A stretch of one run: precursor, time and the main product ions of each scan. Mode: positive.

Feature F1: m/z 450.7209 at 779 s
422.175;100.00
246.066;50.93
423.138;39.23
286.094;13.54
247.057;7.95
312.177;7.82
392.177;6.52
268.051;6.46
272.079;6.02
262.060;5.51
276.082;5.49
432.117;4.90
424.108;4.26
145.035;3.99
310.080;3.98
324.080;3.85
404.205;3.83
420.179;3.82
300.147;3.71
311.204;3.59
147.038;3.39
218.044;3.37
314.078;3.37
184.015;3.31
296.094;3.27
338.081;3.11
220.053;3.07
390.191;3.03

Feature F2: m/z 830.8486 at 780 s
472.191;100.00
474.176;97.56
450.176;24.29
473.213;21.77
475.164;20.76
812.481;7.35
490.170;5.81
456.147;5.72
796.370;5.31
747.161;4.27
581.233;4.25
601.466;4.12
710.373;3.86
797.418;3.76
609.193;3.60
451.196;3.57
784.346;3.54
600.433;3.22
795.458;3.13
811.488;2.95
596.186;2.94
785.377;2.76
711.439;2.74
260.067;2.69
813.456;2.64
595.131;2.56
491.175;2.48
525.120;2.36

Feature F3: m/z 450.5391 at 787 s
422.116;100.00
246.039;37.11
312.241;34.18
423.217;34.18
247.040;13.00
187.039;8.80
145.080;7.18
271.992;6.43
336.106;6.41
286.018;6.31
424.195;5.58
404.174;5.42
392.045;5.39
268.049;5.13
328.098;4.88
218.075;4.88
287.093;4.65
262.032;4.44
366.048;4.38
159.132;4.37
256.035;4.08
392.237;4.02
213.960;3.88
276.122;3.82
273.143;3.72
431.995;3.70
354.053;3.61
433.054;3.59

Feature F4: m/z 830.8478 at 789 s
796.484;100.00
474.179;55.37
472.182;54.79
797.435;50.93
593.209;19.09
798.454;17.40
473.171;16.32
475.155;12.83
812.445;12.72
450.162;11.15
594.234;11.03
784.412;10.77
611.255;10.35
609.211;7.82
767.433;7.58
811.421;7.51
770.499;7.50
768.459;7.03
490.199;6.46
595.173;6.31
810.495;6.26
565.283;6.16
752.449;5.72
610.254;4.95
717.345;4.95
563.261;4.90
564.210;4.73
601.470;4.71

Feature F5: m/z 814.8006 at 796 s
796.519;100.00
797.508;39.82
780.436;35.52
593.218;28.98
595.153;27.00
754.455;23.16
794.330;22.66
753.416;17.44
755.399;16.30
781.363;14.10
768.452;10.87
795.377;10.34
580.242;9.86
782.480;9.19
752.500;8.74
769.411;8.64
535.188;8.25
731.297;7.77
565.169;7.54
701.354;7.47
596.213;7.29
594.170;6.90
388.042;6.37
576.257;6.36
751.356;6.35
575.205;6.15
428.142;5.86
579.238;5.65

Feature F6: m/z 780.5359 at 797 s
559.233;100.00
760.441;82.96
759.436;50.73
498.134;35.64
560.189;31.25
761.492;30.81
762.446;28.20
566.203;26.81
741.387;20.39
742.428;19.37
610.282;15.54
499.130;15.03
561.178;14.84
670.385;13.18
541.168;12.57
743.416;12.19
554.174;12.04
543.186;10.32
218.099;9.99
524.139;9.40
542.185;8.42
671.401;8.13
763.401;7.43
445.081;7.32
611.266;6.32
525.226;5.60
533.194;5.17
456.146;5.07

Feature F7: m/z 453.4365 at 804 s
246.062;100.00
275.053;91.99
218.086;19.98
247.042;15.34
276.067;11.66
220.055;9.10
263.036;8.00
312.245;7.57
219.074;6.78
187.093;4.48
235.068;2.61
189.988;2.49
313.277;2.44
189.093;2.20
175.080;2.15
147.120;1.67
221.128;1.49
203.924;1.37
424.130;1.37
172.166;1.36
234.075;1.26
425.712;1.23
248.064;1.12
124.052;1.11
164.032;1.10
217.061;1.08
202.897;1.07
232.089;1.05

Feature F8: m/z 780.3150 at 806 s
498.164;100.00
760.478;84.91
668.359;80.91
759.448;64.31
667.299;59.33
761.439;57.71
559.198;53.52
568.209;50.49
692.384;45.14
762.432;43.97
610.235;39.79
582.262;39.23
554.181;39.21
456.058;38.92
566.206;37.65
542.221;36.06
445.080;35.13
690.397;32.98
512.162;30.91
499.094;29.79
670.395;29.61
669.328;27.44
458.072;25.56
569.208;24.12
561.197;22.45
763.474;22.36
560.220;20.90
691.369;18.73

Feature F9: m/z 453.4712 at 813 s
246.036;100.00
312.222;97.02
275.046;86.62
313.320;20.42
218.039;17.68
246.996;14.09
220.078;12.60
276.155;11.18
423.138;9.45
310.199;8.60
314.215;6.16
424.195;5.63
238.978;5.61
263.043;5.28
233.991;4.81
190.063;4.59
394.114;3.75
178.022;3.59
163.022;3.57
184.179;3.33
132.866;3.20
219.009;3.16
171.994;3.08
338.147;2.97
188.993;2.91
422.215;2.84
216.991;2.82
173.116;2.74

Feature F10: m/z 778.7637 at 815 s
759.457;100.00
498.120;87.06
760.490;76.61
668.349;72.85
758.418;72.12
761.462;59.52
667.396;54.93
559.108;48.80
554.192;48.71
582.248;46.80
568.151;44.92
716.432;43.26
584.239;42.14
540.160;36.21
542.125;33.15
499.109;30.64
557.196;30.64
744.402;30.49
718.399;30.37
512.164;29.30
690.358;29.08
666.238;28.39
693.330;28.22
694.381;27.91
730.483;26.44
692.289;25.51
515.097;25.37
652.263;25.37

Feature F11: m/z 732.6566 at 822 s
672.387;100.00
602.315;76.66
450.147;52.93
673.359;49.58
584.299;45.68
654.365;39.48
644.433;37.67
380.098;37.38
368.077;24.40
714.427;22.84
603.326;22.61
422.191;21.31
574.279;19.96
352.079;18.60
370.042;18.46
451.161;17.70
570.273;17.36
438.164;16.88
566.278;15.81
588.263;14.10
585.349;13.94
713.373;13.87
504.200;12.96
655.394;12.29
218.091;12.24
726.389;11.69
448.136;11.29
575.296;10.80

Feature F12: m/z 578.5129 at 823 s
260.034;100.00
276.044;64.45
315.102;15.53
480.171;15.19
447.192;10.19
532.270;10.08
261.043;9.70
426.075;8.30
462.165;8.17
559.147;7.82
408.167;6.76
277.116;5.69
292.003;5.64
276.937;5.28
560.379;4.30
481.216;4.02
316.130;3.97
219.993;3.79
419.993;3.63
576.301;3.62
517.214;3.47
427.053;3.38
533.191;3.38
518.233;3.29
561.311;3.25
321.888;3.16
346.036;2.92
490.156;2.83

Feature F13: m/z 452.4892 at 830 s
218.056;100.00
434.166;93.31
262.044;64.40
424.177;60.25
435.140;33.01
425.156;22.31
450.150;21.98
219.089;12.76
263.063;9.79
246.087;6.15
298.057;6.03
406.067;4.44
335.986;4.14
426.247;3.49
423.190;3.24
422.120;2.88
234.089;2.83
436.088;2.76
286.096;2.64
366.060;2.61
404.131;2.40
312.092;2.40
133.039;2.23
353.066;2.19
177.090;2.16
176.118;1.81
314.079;1.79
337.940;1.67

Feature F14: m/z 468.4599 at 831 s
450.133;100.00
451.134;35.94
234.083;17.69
235.057;4.58

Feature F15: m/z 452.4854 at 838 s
218.091;100.00
434.132;83.25
262.027;52.88
424.190;50.78
435.155;26.81
312.210;19.23
219.098;16.49
450.123;14.14
425.209;13.17
263.040;11.61
245.983;7.98
422.215;7.87
436.114;6.95
365.975;6.76
298.056;6.18
423.236;6.16
234.087;4.71
310.244;3.96
337.978;3.70
404.117;3.44
336.060;3.06
299.064;3.00
406.139;2.95
256.051;2.82
313.187;2.75
366.960;2.44
392.214;2.39
380.111;2.35

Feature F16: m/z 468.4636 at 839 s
450.148;100.00
451.108;29.86
234.097;16.53
438.170;1.59
261.977;1.57
246.021;1.38
235.155;1.22

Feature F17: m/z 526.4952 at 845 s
508.283;100.00
509.317;39.40
478.189;14.84
290.037;11.66
258.008;10.58
506.259;9.81
246.106;9.48
259.093;8.29
496.248;7.44
469.177;6.98
494.238;6.75
509.060;6.64
440.114;6.60
327.081;6.53
482.157;6.08
439.108;5.50
411.110;5.46
270.209;5.13
510.188;4.50
174.959;4.21
260.000;4.10
480.381;3.94
468.352;3.75
274.041;3.74
356.053;3.69
181.053;3.50
457.058;3.46
234.025;3.41

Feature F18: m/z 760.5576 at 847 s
742.497;100.00
743.473;69.19
740.463;28.91
741.476;21.19
220.053;13.67
316.984;13.55
647.369;11.87
648.338;6.38
524.108;5.57
556.215;4.96
730.465;4.21
729.458;3.68
218.085;3.61
722.446;3.05
744.303;2.94
498.032;2.61
554.309;2.30
219.062;2.30
298.902;2.29
232.901;2.28
406.964;2.24
566.104;2.14
506.174;1.99
630.303;1.95
482.083;1.91
457.049;1.90
540.298;1.80
523.199;1.79

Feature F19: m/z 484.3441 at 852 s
450.135;100.00
439.168;40.92
451.130;33.03
409.149;20.59
466.151;20.43
467.148;16.31
440.132;10.10
234.086;8.25
246.044;4.71
408.154;4.64
218.084;4.60
438.262;4.06
410.090;3.86
258.068;3.52
422.161;3.42
468.159;2.78
437.129;2.66
448.099;2.25
396.142;2.03
449.149;1.97
235.045;1.93
423.151;1.92
366.151;1.82
420.120;1.78
408.823;1.71
411.161;1.56
354.157;1.53
339.078;1.42

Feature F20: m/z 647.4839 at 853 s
645.454;100.00
580.399;19.78
520.112;11.32
535.238;7.68
441.094;7.23
629.382;7.17
520.766;6.24
627.440;5.92
298.960;5.86
260.081;5.82
558.231;5.72
613.490;4.09
405.223;4.00
277.019;3.83
627.784;3.73
628.960;3.66
329.928;3.61
396.026;3.57
563.264;2.99
558.712;2.85
503.086;2.83
463.095;2.79
220.175;2.74
583.284;2.69
328.132;2.66
612.401;2.63
473.100;2.60
217.959;2.50

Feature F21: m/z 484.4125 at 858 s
450.133;100.00
466.150;70.80
439.186;32.52
451.124;27.08
467.188;20.08
409.146;16.94
465.152;8.59
440.135;8.38
410.209;6.74
448.133;6.17
226.926;6.08
233.953;5.80
218.091;4.76
420.039;4.60
468.049;4.39
438.254;4.12
220.042;3.98
283.080;3.40
422.189;3.12
354.065;2.98
232.882;2.94
259.981;2.90
189.097;2.53
247.085;2.48
245.946;2.47
437.233;2.45
271.959;2.44
354.969;2.43

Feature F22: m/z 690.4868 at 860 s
604.324;100.00
605.314;41.46
380.063;34.81
672.397;15.31
466.107;12.67
381.052;8.94
464.136;7.99
606.324;6.38
673.369;5.20
465.082;3.23
353.119;2.84
467.083;2.04
671.390;2.03
468.138;1.89
454.090;1.64
354.097;1.62
586.370;1.57
382.155;1.54
577.268;1.53
352.081;1.51
602.400;1.47
218.076;1.46
587.324;1.42
670.434;1.36
688.473;1.34
654.387;1.26
453.099;1.24
607.231;1.20

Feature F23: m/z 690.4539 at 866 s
604.295;100.00
605.320;41.94
672.353;37.79
380.002;25.61
466.149;20.64
670.372;14.50
673.311;13.81
454.123;13.50
220.007;12.78
656.344;9.85
381.059;9.00
465.057;7.69
232.069;7.57
234.065;7.24
658.412;7.24
464.161;7.03
606.367;6.40
607.312;6.29
577.261;5.88
671.235;5.68
605.901;5.54
638.272;5.29
247.209;4.86
671.463;4.85
249.928;4.79
381.856;4.67
290.928;4.59
423.084;4.59

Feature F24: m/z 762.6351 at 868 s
744.485;100.00
745.440;40.33
742.546;30.52
498.129;21.91
743.541;17.83
566.256;16.83
220.145;10.47
652.339;9.95
524.179;9.90
499.137;8.72
567.228;7.45
647.386;7.08
554.204;6.93
319.019;6.51
552.192;5.49
445.021;5.44
580.224;5.24
731.475;5.18
458.115;4.79
444.076;4.02
653.336;3.91
732.426;3.70
525.153;3.60
536.189;2.92
526.129;2.83
646.352;2.57
456.131;2.56
430.990;2.56

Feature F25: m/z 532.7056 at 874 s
514.311;100.00
292.133;34.30
515.307;30.57
265.165;20.12
338.101;19.13
310.144;13.53
293.126;7.57
177.063;6.86
187.068;6.80
486.299;6.71
205.045;6.60
263.124;5.08
504.365;4.58
247.164;4.53
339.149;4.03
266.122;3.22
311.100;2.67
328.150;2.34
248.137;2.21
264.171;2.11
487.178;1.85
175.128;1.68
340.083;1.62
308.216;1.61
497.354;1.46
294.991;1.44
505.303;1.33
470.224;1.26

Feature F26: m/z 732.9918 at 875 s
672.443;100.00
616.354;59.86
673.426;40.97
617.358;30.93
674.392;17.10
604.335;15.34
448.111;13.83
450.116;6.49
618.313;5.68
449.136;5.58
392.055;4.74
615.364;3.82
501.245;3.79
656.422;3.45
654.412;3.41
590.276;3.22
586.329;2.60
393.090;2.53
420.200;2.34
380.006;2.17
690.485;2.15
653.315;2.13
436.120;1.81
519.169;1.77
364.034;1.76
655.449;1.47
691.402;1.43
438.129;1.31

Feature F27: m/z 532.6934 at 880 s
514.326;100.00
292.134;40.31
515.272;35.74
310.122;26.25
265.147;23.22
338.118;21.28
205.052;11.20
486.389;10.48
293.157;8.06
187.018;5.76
504.315;5.58
263.063;5.37
328.145;5.09
339.100;4.75
177.118;4.40
469.298;3.62
266.082;3.50
311.259;3.36
295.097;3.21
487.334;2.72
244.057;2.35
189.035;2.29
516.260;2.12
451.266;2.00
505.374;1.99
243.022;1.91
433.181;1.80
484.272;1.77

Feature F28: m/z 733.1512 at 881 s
672.423;100.00
616.349;60.25
673.384;54.25
617.328;26.71
604.343;23.36
674.430;22.53
448.123;14.72
653.324;12.40
450.178;11.79
501.201;10.54
615.295;5.88
586.273;5.21
380.064;4.46
618.277;4.10
420.110;3.97
449.068;3.94
392.013;3.30
654.476;3.27
590.343;3.07
517.239;3.07
519.219;2.81
422.037;2.54
656.459;2.52
690.518;2.37
520.210;2.33
479.099;1.90
731.435;1.83
364.053;1.77

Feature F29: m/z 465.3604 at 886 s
218.085;100.00
438.141;17.93
219.119;14.09
246.073;9.36
436.085;9.01
234.055;8.29
175.049;3.53
189.151;3.38
437.116;3.09
262.076;2.83
247.034;2.73
448.061;2.51
433.151;2.50
410.196;2.43
259.968;2.21
220.044;2.20
201.072;2.19
177.101;2.06
408.173;2.03
248.064;1.60
187.026;1.30
351.075;1.20
272.991;1.10

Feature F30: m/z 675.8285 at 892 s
541.282;100.00
418.949;62.06
542.261;31.74
262.973;24.13
419.988;6.33
285.032;6.06
497.323;5.29
407.191;5.23
540.934;4.90
420.975;4.09
480.136;3.24
637.303;2.26
234.019;2.15
467.084;2.10
338.991;2.02
275.990;1.91
618.272;1.91
657.335;1.87
497.084;1.84
257.053;1.79
513.085;1.66
656.398;1.52
655.485;1.46
339.959;1.42
408.365;1.34
391.085;1.28
465.085;1.10

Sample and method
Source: Fungi
Instrument: amaZon X
Study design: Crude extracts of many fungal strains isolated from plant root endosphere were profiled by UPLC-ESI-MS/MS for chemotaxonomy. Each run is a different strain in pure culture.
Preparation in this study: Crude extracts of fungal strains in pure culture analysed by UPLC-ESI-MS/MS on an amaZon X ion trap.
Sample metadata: material: crude extract of pure fungal culture; setting: root endosphere isolate; method: UPLC-ESI-MS/MS, amaZon X
Project: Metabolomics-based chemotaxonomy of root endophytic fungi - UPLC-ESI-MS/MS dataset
